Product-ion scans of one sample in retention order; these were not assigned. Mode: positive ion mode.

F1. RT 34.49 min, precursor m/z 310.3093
m/z (Th): 310.308; 293.340; 292.325; 275.260; 254.244; 240.223; 226.240; 212.261; 198.189; 184.169
Abundance: 88.43; 70.46; 37.33; 27.29; 100.00; 96.83; 99.41; 81.64; 57.76; 27.54

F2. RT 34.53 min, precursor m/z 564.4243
m/z (Th): 547.404; 546.581; 545.654; 506.357; 505.002; 504.023; 479.954; 479.235; 461.313; 419.863
Abundance: 100.00; 75.83; 9.84; 18.38; 35.21; 91.80; 10.15; 14.07; 9.40; 11.00

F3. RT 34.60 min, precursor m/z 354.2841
m/z (Th): 337.219; 336.286; 326.354; 296.322; 294.233; 270.306; 175.031; 118.114; 103.056; 88.099
Abundance: 32.42; 23.05; 20.70; 14.10; 2.14; 3.00; 62.45; 1.72; 100.00; 3.93

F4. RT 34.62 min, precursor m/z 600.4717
m/z (Th): 583.530; 582.519; 565.441; 544.414; 542.556; 519.090; 516.119; 515.152; 502.614; 415.222
Abundance: 100.00; 64.99; 16.32; 11.00; 13.65; 11.61; 10.89; 22.69; 9.34; 45.70

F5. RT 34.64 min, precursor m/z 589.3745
m/z (Th): 571.611; 570.860; 553.530; 531.371; 530.450; 529.304; 504.340; 473.312; 459.174; 407.122
Abundance: 100.00; 20.85; 17.83; 34.55; 40.65; 34.18; 16.85; 10.28; 15.72; 12.21

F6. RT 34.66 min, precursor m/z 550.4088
m/z (Th): 541.686; 533.427; 532.505; 515.475; 507.131; 492.306; 490.826; 490.056; 465.297; 268.084
Abundance: 68.33; 100.00; 79.90; 29.53; 17.38; 16.32; 23.69; 30.23; 29.87; 27.10

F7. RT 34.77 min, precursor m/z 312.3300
m/z (Th): 295.004; 294.235; 254.275; 252.129; 240.259; 239.120; 228.194; 227.088; 199.167; 152.127
Abundance: 10.83; 100.00; 20.64; 13.78; 14.69; 9.80; 10.22; 14.01; 9.74; 15.93

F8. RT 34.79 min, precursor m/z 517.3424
m/z (Th): 517.342; 461.281; 443.269; 405.217; 404.202; 387.207; 331.145; 275.083; 255.113; 128.952
Abundance: 3.20; 15.98; 33.86; 19.01; 2.47; 100.00; 33.28; 2.98; 2.40; 2.77

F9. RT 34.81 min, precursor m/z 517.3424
m/z (Th): 500.386; 499.365; 481.462; 462.314; 461.291; 457.292; 443.316; 429.431; 405.303; 387.351
Abundance: 4.53; 19.60; 2.90; 2.22; 100.00; 4.93; 11.15; 2.35; 7.01; 3.23

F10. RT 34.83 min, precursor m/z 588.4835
m/z (Th): 571.523; 570.495; 558.446; 553.492; 552.492; 530.561; 528.140; 503.097; 472.920; 398.291
Abundance: 98.68; 97.95; 22.96; 26.29; 29.69; 100.00; 48.85; 41.43; 18.12; 23.93

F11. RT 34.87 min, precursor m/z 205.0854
m/z (Th): 188.140; 187.169; 177.104; 175.088; 162.969; 149.074; 146.971; 135.158; 120.993; 104.025
Abundance: 30.66; 45.17; 13.02; 12.35; 55.03; 100.00; 20.61; 11.99; 18.01; 10.80

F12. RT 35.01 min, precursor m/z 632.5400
m/z (Th): 617.589; 521.313; 520.487; 519.505; 518.509; 503.612; 478.475; 477.508; 476.513; 364.420
Abundance: 3.60; 3.40; 100.00; 56.88; 7.01; 2.59; 7.70; 12.89; 8.34; 2.53

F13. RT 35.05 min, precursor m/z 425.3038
m/z (Th): 408.472; 407.359; 406.490; 397.320; 369.239; 365.010; 341.228; 323.347; 313.263; 267.218
Abundance: 5.18; 26.29; 4.39; 4.81; 100.00; 8.69; 23.46; 5.21; 5.90; 5.80

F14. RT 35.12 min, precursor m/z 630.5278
m/z (Th): 615.569; 558.614; 519.154; 518.441; 501.482; 476.470; 475.469; 364.276; 363.289
Abundance: 2.26; 1.82; 4.78; 100.00; 1.61; 11.87; 8.80; 1.08; 2.72

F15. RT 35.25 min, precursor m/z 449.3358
m/z (Th): 433.206; 432.455; 431.413; 405.469; 393.181; 391.440; 389.376; 375.284; 363.738; 239.231
Abundance: 3.76; 11.68; 100.00; 4.78; 11.13; 10.59; 26.00; 6.00; 6.43; 3.42

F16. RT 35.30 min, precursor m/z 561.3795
m/z (Th): 545.276; 544.277; 543.349; 533.085; 516.593; 503.439; 501.390; 485.207; 476.212; 462.473
Abundance: 9.13; 55.57; 100.00; 9.66; 9.94; 20.06; 36.38; 13.18; 12.46; 19.23

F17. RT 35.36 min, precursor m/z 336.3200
m/z (Th): 320.255; 319.336; 318.331; 301.269; 266.333; 254.208; 240.252; 221.278; 212.213; 198.210
Abundance: 2.71; 100.00; 10.06; 34.30; 2.81; 3.26; 5.28; 3.83; 2.75; 4.23

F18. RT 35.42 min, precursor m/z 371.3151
m/z (Th): 355.068; 353.380; 335.309; 329.193; 259.815; 259.125; 241.122; 147.016; 128.975; 111.035
Abundance: 2.84; 39.16; 14.48; 14.17; 2.49; 100.00; 29.22; 23.94; 29.42; 4.78

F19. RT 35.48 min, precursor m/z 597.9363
m/z (Th): 581.502; 580.527; 579.555; 562.477; 541.411; 540.434; 538.545; 537.477; 513.041; 465.394
Abundance: 100.00; 87.83; 83.15; 33.06; 34.63; 30.62; 25.94; 25.48; 38.89; 21.84

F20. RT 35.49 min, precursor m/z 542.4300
m/z (Th): 542.430; 342.326; 341.323; 340.320; 301.293; 285.270; 284.266; 283.262; 124.120; 123.117
Abundance: 65.28; 83.79; 100.00; 53.71; 6.10; 5.20; 11.52; 7.28; 25.93; 48.39

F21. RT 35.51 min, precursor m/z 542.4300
m/z (Th): 525.405; 524.382; 507.442; 424.425; 342.349; 341.344; 340.346; 301.340; 284.307; 283.289
Abundance: 4.90; 3.23; 3.28; 3.33; 66.11; 100.00; 49.88; 4.70; 5.75; 3.18

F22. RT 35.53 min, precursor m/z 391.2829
m/z (Th): 373.397; 280.077; 279.156; 261.154; 251.153; 166.979; 149.044; 113.114; 71.092
Abundance: 3.18; 1.53; 94.97; 18.15; 1.23; 20.32; 100.00; 32.93; 12.46

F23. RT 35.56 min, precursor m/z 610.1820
m/z (Th): 418.994; 415.035; 400.984; 355.069; 299.061; 285.009; 281.050; 239.094; 221.084; 149.045
Abundance: 9.56; 9.84; 9.71; 100.00; 21.40; 28.74; 12.50; 16.09; 24.12; 15.26

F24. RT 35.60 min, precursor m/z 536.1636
m/z (Th): 415.035; 359.028; 344.976; 299.061; 281.050; 225.042; 223.063; 221.084; 167.055; 149.045
Abundance: 18.49; 14.67; 36.96; 100.00; 55.03; 6.85; 7.30; 11.04; 22.51; 59.23

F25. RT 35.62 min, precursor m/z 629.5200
m/z (Th): 629.516; 614.498; 543.460; 517.396; 500.408; 487.398; 475.398; 461.332; 431.336; 363.272
Abundance: 100.00; 2.12; 14.23; 39.50; 1.82; 3.14; 8.49; 2.74; 21.92; 1.71

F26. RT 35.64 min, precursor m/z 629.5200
m/z (Th): 612.485; 611.594; 599.670; 543.523; 518.488; 517.479; 487.506; 475.476; 461.433; 431.431
Abundance: 4.14; 4.38; 4.24; 25.34; 5.16; 100.00; 7.09; 6.61; 5.47; 18.41

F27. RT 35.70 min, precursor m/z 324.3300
m/z (Th): 308.123; 307.286; 306.319; 289.304; 282.262; 264.110; 254.303; 240.212; 226.283; 212.215
Abundance: 6.35; 100.00; 7.66; 65.67; 16.04; 4.78; 7.04; 6.08; 10.16; 8.21

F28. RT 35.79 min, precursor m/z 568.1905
m/z (Th): 551.440; 550.497; 549.462; 537.025; 532.128; 519.174; 510.515; 508.466; 483.192; 371.164
Abundance: 40.89; 39.06; 27.78; 9.84; 9.22; 100.00; 8.36; 9.44; 12.10; 38.96

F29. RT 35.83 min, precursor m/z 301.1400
m/z (Th): 301.140; 282.318; 277.824; 258.898; 245.076; 240.231; 187.118; 180.895; 140.143; 106.897
Abundance: 100.00; 0.90; 0.68; 0.85; 1.28; 2.36; 0.57; 0.69; 0.59; 0.72

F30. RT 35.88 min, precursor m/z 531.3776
m/z (Th): 475.257; 472.883; 433.248; 419.197; 377.186; 363.137; 301.909; 300.908; 264.913; 128.953
Abundance: 40.62; 9.34; 63.38; 87.60; 100.00; 10.14; 23.65; 13.75; 10.35; 10.79

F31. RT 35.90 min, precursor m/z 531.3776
m/z (Th): 514.327; 513.494; 495.343; 489.391; 487.032; 475.339; 474.509; 471.195; 447.263; 419.247
Abundance: 5.98; 30.91; 7.21; 4.32; 4.33; 100.00; 7.42; 6.15; 5.77; 15.62

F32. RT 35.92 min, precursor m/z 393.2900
m/z (Th): 376.416; 375.419; 335.398; 307.325; 281.269; 280.225; 155.145; 151.058; 150.013; 149.063
Abundance: 25.32; 100.00; 34.01; 15.08; 50.54; 24.58; 13.75; 25.32; 21.35; 24.05

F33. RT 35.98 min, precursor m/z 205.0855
m/z (Th): 188.198; 187.192; 177.047; 163.111; 149.020; 146.941; 145.047; 135.054; 121.095; 109.075
Abundance: 22.51; 50.34; 8.79; 54.74; 100.00; 15.56; 7.55; 10.20; 13.88; 9.84

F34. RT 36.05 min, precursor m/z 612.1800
m/z (Th): 357.066; 356.070; 355.069; 301.058; 299.060; 287.006; 285.009; 239.095; 221.084; 149.045
Abundance: 100.00; 35.01; 63.28; 15.69; 17.94; 21.04; 25.68; 17.30; 26.44; 23.28

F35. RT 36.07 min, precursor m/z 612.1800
m/z (Th): 595.370; 594.526; 593.672; 579.315; 527.293; 357.076; 356.079; 355.066; 281.085; 221.091
Abundance: 13.42; 6.54; 6.48; 7.66; 6.99; 100.00; 32.03; 49.68; 4.13; 6.59

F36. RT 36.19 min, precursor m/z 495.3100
m/z (Th): 495.306; 459.440; 458.188; 448.450; 411.171; 257.152; 246.201; 154.158; 128.952; 123.117
Abundance: 100.00; 0.82; 0.82; 21.12; 1.58; 1.87; 0.86; 1.65; 0.93; 0.84

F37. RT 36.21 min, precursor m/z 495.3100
m/z (Th): 478.419; 477.328; 453.339; 449.103; 448.501; 439.244; 437.415; 436.391; 435.371; 296.161
Abundance: 6.73; 29.25; 5.16; 4.42; 100.00; 4.67; 7.06; 3.42; 11.00; 3.40

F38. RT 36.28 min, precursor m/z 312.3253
m/z (Th): 294.235; 266.291; 254.268; 253.245; 251.269; 241.109; 240.286; 234.250; 227.120; 192.142
Abundance: 100.00; 13.95; 9.33; 9.24; 9.41; 7.32; 8.11; 7.92; 28.00; 8.00

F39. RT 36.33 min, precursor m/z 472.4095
m/z (Th): 455.462; 454.427; 437.495; 430.722; 415.307; 414.380; 413.080; 412.176; 408.858; 387.233
Abundance: 100.00; 57.37; 22.28; 13.18; 13.35; 11.66; 16.19; 13.55; 13.33; 29.91

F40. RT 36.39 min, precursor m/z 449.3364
m/z (Th): 432.325; 431.439; 413.420; 405.311; 403.467; 393.390; 389.330; 373.310; 363.766; 309.282
Abundance: 11.54; 100.00; 11.00; 8.87; 7.78; 9.72; 16.94; 4.82; 5.20; 4.56

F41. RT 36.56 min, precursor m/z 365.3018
m/z (Th): 348.322; 347.305; 337.410; 329.373; 323.270; 309.274; 307.373; 305.131; 295.271; 281.184
Abundance: 9.85; 100.00; 10.29; 10.13; 13.23; 11.47; 11.38; 15.95; 11.58; 12.16

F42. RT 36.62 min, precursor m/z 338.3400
m/z (Th): 321.262; 320.250; 297.090; 294.073; 279.006; 278.258; 268.213; 236.217; 194.175; 125.160
Abundance: 16.72; 100.00; 11.62; 11.29; 13.40; 36.47; 18.08; 10.75; 10.57; 14.78

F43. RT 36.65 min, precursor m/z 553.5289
m/z (Th): 537.216; 536.373; 535.364; 517.452; 509.326; 497.389; 495.325; 493.358; 469.033; 465.426
Abundance: 10.72; 41.90; 100.00; 11.86; 12.29; 12.13; 16.80; 29.47; 14.44; 17.37

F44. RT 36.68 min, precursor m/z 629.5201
m/z (Th): 629.521; 614.498; 557.477; 543.460; 517.396; 487.398; 475.398; 461.333; 431.336; 363.273
Abundance: 100.00; 1.75; 1.13; 8.46; 37.04; 2.87; 7.75; 2.90; 19.52; 1.73

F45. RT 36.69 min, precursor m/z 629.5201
m/z (Th): 599.620; 543.520; 518.360; 517.448; 500.468; 487.484; 475.481; 461.399; 431.403; 364.326
Abundance: 2.66; 17.61; 2.02; 100.00; 1.70; 7.92; 6.00; 5.11; 21.08; 3.11

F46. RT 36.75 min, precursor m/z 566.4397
m/z (Th): 566.446; 549.404; 548.375; 531.587; 530.465; 511.387; 508.440; 506.552; 503.158; 369.364
Abundance: 61.33; 91.99; 100.00; 25.44; 13.78; 29.30; 17.69; 28.05; 16.99; 70.46

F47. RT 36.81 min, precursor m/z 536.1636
m/z (Th): 415.035; 359.027; 344.975; 341.017; 299.061; 281.050; 223.063; 221.084; 167.055; 149.045
Abundance: 43.31; 12.79; 19.80; 6.74; 100.00; 53.61; 10.04; 9.50; 18.99; 46.56

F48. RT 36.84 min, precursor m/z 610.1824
m/z (Th): 418.994; 415.036; 400.984; 355.069; 299.061; 285.009; 281.051; 239.095; 221.084; 149.045
Abundance: 8.07; 9.08; 8.54; 100.00; 20.79; 29.27; 11.70; 14.37; 25.63; 16.67

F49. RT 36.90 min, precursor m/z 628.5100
m/z (Th): 613.649; 611.592; 610.568; 598.613; 543.211; 542.504; 516.480; 501.460; 475.449; 473.501
Abundance: 3.54; 8.39; 23.61; 38.11; 6.54; 100.00; 4.55; 4.45; 13.95; 8.26

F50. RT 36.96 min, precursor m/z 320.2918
m/z (Th): 303.191; 302.293; 301.300; 292.214; 260.129; 232.294; 231.282; 167.047; 150.198; 125.133
Abundance: 100.00; 78.87; 19.20; 32.45; 19.34; 17.76; 28.47; 19.10; 24.17; 15.51

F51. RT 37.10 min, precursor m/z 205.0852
m/z (Th): 190.246; 188.217; 187.224; 164.184; 162.869; 149.126; 146.986; 134.158; 129.974; 104.114
Abundance: 7.57; 96.88; 100.00; 11.90; 78.52; 85.64; 15.19; 19.14; 14.10; 20.35

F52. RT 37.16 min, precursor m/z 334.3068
m/z (Th): 317.204; 316.369; 306.343; 274.334; 250.138; 221.063; 149.121; 123.117; 101.052; 97.126
Abundance: 86.96; 100.00; 31.18; 23.46; 36.45; 15.89; 29.98; 19.15; 27.12; 26.12

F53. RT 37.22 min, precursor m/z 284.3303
m/z (Th): 267.205; 266.267; 252.240; 248.261; 242.267; 226.226; 224.141; 202.137; 166.139; 154.130
Abundance: 61.65; 100.00; 10.41; 15.63; 10.02; 11.88; 31.53; 15.43; 32.09; 14.91

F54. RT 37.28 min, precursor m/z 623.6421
m/z (Th): 615.282; 606.588; 605.559; 565.508; 564.620; 563.476; 538.186; 497.186; 463.432; 312.308
Abundance: 3.44; 5.31; 11.80; 3.61; 2.66; 6.34; 3.37; 2.61; 4.03; 100.00

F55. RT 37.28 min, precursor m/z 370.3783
m/z (Th): 353.360; 310.997; 268.949; 195.036; 192.897; 184.856; 118.984; 116.968; 109.101; 95.086
Abundance: 7.87; 2.53; 7.79; 100.00; 2.69; 2.85; 3.67; 49.00; 2.90; 2.79

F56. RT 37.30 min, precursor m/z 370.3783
m/z (Th): 355.040; 353.362; 336.328; 329.031; 311.127; 287.225; 259.297; 241.184; 147.057; 129.077
Abundance: 79.59; 100.00; 8.12; 37.79; 11.61; 8.37; 33.76; 9.17; 10.08; 13.71

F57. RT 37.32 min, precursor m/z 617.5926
m/z (Th): 608.945; 600.527; 599.451; 581.951; 574.401; 557.968; 557.217; 533.254; 529.297; 505.428
Abundance: 17.71; 44.63; 100.00; 15.41; 15.19; 15.77; 26.15; 28.30; 17.00; 15.54

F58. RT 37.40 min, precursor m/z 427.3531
m/z (Th): 410.333; 409.223; 371.244; 367.257; 313.294; 301.138; 287.255; 269.189; 185.130; 128.996
Abundance: 25.73; 57.87; 17.61; 12.47; 7.97; 15.01; 27.32; 100.00; 8.34; 16.54

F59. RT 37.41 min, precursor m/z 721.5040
m/z (Th): 530.495; 495.259; 437.205; 330.774; 233.141; 185.076; 184.073; 142.948; 128.952; 109.942
Abundance: 6.12; 6.62; 26.25; 6.14; 6.47; 9.20; 100.00; 9.03; 6.42; 6.11

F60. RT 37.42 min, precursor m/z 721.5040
m/z (Th): 704.504; 703.554; 663.683; 661.627; 660.918; 636.418; 623.722; 606.691; 437.303; 184.052
Abundance: 33.67; 100.00; 53.10; 47.14; 36.73; 51.21; 40.93; 31.76; 35.52; 40.49

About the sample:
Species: Homo sapiens
Acquired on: LTQ Orbitrap Velos
Study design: Primary human airway epithelial cells were infected with icMERS-CoV or mock-infected and collected over a time course (0 to 48 h) for lipidomics. The design allows comparison of infected versus mock cells at matched time points.
Time: 48 h
Method: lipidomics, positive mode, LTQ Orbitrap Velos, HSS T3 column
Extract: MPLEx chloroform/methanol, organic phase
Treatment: mock infection
Material: primary human airway epithelial cells
Dataset: Primary human airway epithelial cells lipidome response to an icMERS coronavirus
Tags: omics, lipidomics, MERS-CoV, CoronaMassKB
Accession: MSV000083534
